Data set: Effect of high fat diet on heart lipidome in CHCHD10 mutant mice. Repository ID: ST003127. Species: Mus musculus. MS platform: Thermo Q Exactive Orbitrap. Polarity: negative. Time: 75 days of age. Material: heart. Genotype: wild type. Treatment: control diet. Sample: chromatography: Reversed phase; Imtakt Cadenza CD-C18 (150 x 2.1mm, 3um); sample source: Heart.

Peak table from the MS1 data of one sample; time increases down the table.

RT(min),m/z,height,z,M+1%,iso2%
21.00,769.6246,1.2e5,1,44,-
21.02,1463.9603,2.3e5,-,-,-
21.02,723.5773,4.6e4,-,-,-
21.02,1486.9455,4.5e4,-,-,-
21.04,692.5451,1.3e5,1,45,-
21.04,866.5919,1.2e5,1,74,-
21.06,614.5290,5.6e5,1,39,29
21.06,840.5755,4.6e5,1,59,17
21.06,848.6177,2.7e5,1,53,-
21.06,857.5660,2.5e5,1,53,16
21.06,889.5694,1.5e5,-,-,-
21.06,835.5844,8.8e4,1,64,-
21.06,824.5762,7.4e4,1,53,-
21.06,693.5796,6.0e4,-,-,-
21.06,763.6104,5.2e4,-,-,-
21.06,578.5515,4.8e4,-,-,-
21.08,726.5817,3.1e5,-,-,-
21.08,1215.7831,2.8e5,1,68,31
21.08,872.5800,2.7e5,1,58,-
21.08,908.5626,1.2e5,1,64,-
21.08,907.6945,1.0e5,1,61,26
21.08,1212.7528,9.1e4,-,-,-
21.08,676.5891,9.1e4,1,51,-
21.08,646.5559,8.9e4,1,45,47
21.08,830.5453,8.4e4,-,-,-
21.08,940.5674,7.9e4,1,53,-
21.08,925.5524,7.2e4,-,-,-
21.08,776.6226,7.2e4,-,-,-
21.08,862.5545,6.4e4,-,-,-
21.08,957.5559,5.8e4,-,-,-
21.10,743.6085,1.5e5,1,51,-
21.10,814.5590,1.1e5,1,45,-
21.10,831.5528,8.9e4,1,50,-
21.10,737.5951,7.5e4,1,62,-
21.12,656.5845,2.9e5,1,51,17
21.12,673.5742,2.2e5,1,47,-
21.12,1464.9648,2.0e5,-,-,-
21.12,1004.7262,1.4e5,1,65,21
21.12,563.5515,1.4e5,1,40,-
21.12,750.6360,1.0e5,1,53,-
